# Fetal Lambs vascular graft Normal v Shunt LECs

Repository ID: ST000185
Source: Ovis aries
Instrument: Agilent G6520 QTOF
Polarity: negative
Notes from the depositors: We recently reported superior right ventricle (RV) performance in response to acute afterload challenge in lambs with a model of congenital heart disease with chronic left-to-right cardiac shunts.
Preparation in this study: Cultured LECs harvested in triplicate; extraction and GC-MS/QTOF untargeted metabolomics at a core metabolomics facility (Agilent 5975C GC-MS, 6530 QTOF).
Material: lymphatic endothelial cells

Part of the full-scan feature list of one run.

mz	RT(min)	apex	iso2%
187.009	4.52	2.0e3	-
255.233	4.56	2.7e5	2
337.235	4.57	1.7e3	-
194.880	4.59	2.1e3	-
241.217	4.61	8.2e3	-
193.031	4.62	2.2e3	-
295.227	4.64	1.8e3	-
297.243	4.69	2.4e3	-
311.171	4.74	1.9e3	-
242.220	4.74	1.7e3	-
254.900	4.77	1.9e3	-
233.044	4.87	1.9e3	-
227.201	4.90	2.1e4	-
313.217	4.92	2.0e4	-
187.005	4.92	1.8e3	-
228.205	4.95	3.6e3	-
301.216	5.02	9.0e3	-
325.185	5.02	1.9e3	-
304.235	5.07	3.1e3	-
302.221	5.07	2.2e3	-
213.185	5.09	2.6e3	-
302.219	5.10	2.3e3	-
305.223	5.10	1.7e3	-
303.232	5.12	1.3e4	-
202.987	5.14	1.6e3	-
277.187	5.15	2.0e3	-
311.190	5.15	1.7e3	-
254.902	5.17	1.7e3	-
299.201	5.24	2.7e4	-
192.993	5.24	3.6e3	-
325.187	5.25	1.9e3	-
300.205	5.30	6.3e3	-
254.900	5.37	1.9e3	-
265.148	5.37	1.7e3	-
199.170	5.42	6.1e3	-
297.183	5.42	1.8e3	-
285.185	5.49	2.1e3	-
248.974	5.50	2.4e4	-
235.008	5.55	5.9e3	-
187.009	5.69	1.6e3	-
207.009	5.70	6.7e3	-
194.937	5.82	1.6e3	-
193.034	5.87	1.8e3	-
136.936	5.94	1.7e3	-
194.880	6.05	1.6e3	-
187.006	6.07	1.6e3	-
193.031	6.22	2.2e3	-
263.036	6.34	3.1e3	-
135.971	6.34	1.9e3	-
291.198	6.34	1.6e3	-
121.032	6.40	1.6e3	-
254.900	6.42	1.9e3	-
265.148	6.44	1.6e3	-
193.032	6.45	2.1e3	-
199.169	6.47	1.8e3	-
202.987	6.52	1.7e3	-
276.945	6.57	1.6e3	-
194.881	6.65	1.6e3	-
247.056	6.72	1.8e3	-
192.883	6.74	1.7e3	-
171.138	6.79	4.1e3	-
305.217	6.87	1.8e3	-
194.884	6.87	1.6e3	-
157.123	6.90	7.7e3	-
193.032	6.90	2.2e3	-
232.924	6.99	1.8e3	-
410.855	6.99	1.7e3	-
194.936	7.14	1.8e3	-
265.148	7.15	2.0e3	-
221.023	7.19	9.2e3	-
193.033	7.20	2.3e3	-
187.008	7.20	2.0e3	-
265.150	7.22	1.9e3	-
233.045	7.24	2.6e3	-
143.107	7.30	6.4e3	-
263.036	7.32	3.0e3	-
305.217	7.32	2.0e3	-
179.014	7.34	3.7e3	-
176.045	7.34	2.2e3	-
997.013	7.35	1.7e3	-
207.068	7.37	8.2e3	-
276.947	7.37	1.7e3	-
194.882	7.39	1.8e3	-
235.010	7.40	4.1e3	-
291.199	7.40	1.9e3	-
247.060	7.47	1.9e3	-
175.043	7.49	1.6e4	-
311.169	7.52	2.1e3	-
187.008	7.52	1.7e3	-
265.146	7.52	1.6e3	-
265.150	7.55	1.6e3	-
325.184	7.57	2.4e3	-
254.901	7.57	2.1e3	-
256.899	7.57	1.6e3	-
151.055	7.59	2.5e3	-
129.092	7.62	3.0e3	-
194.879	7.62	2.1e3	-
256.236	7.65	2.6e3	-
193.034	7.67	2.4e3	-
958.971	7.67	1.9e3	-
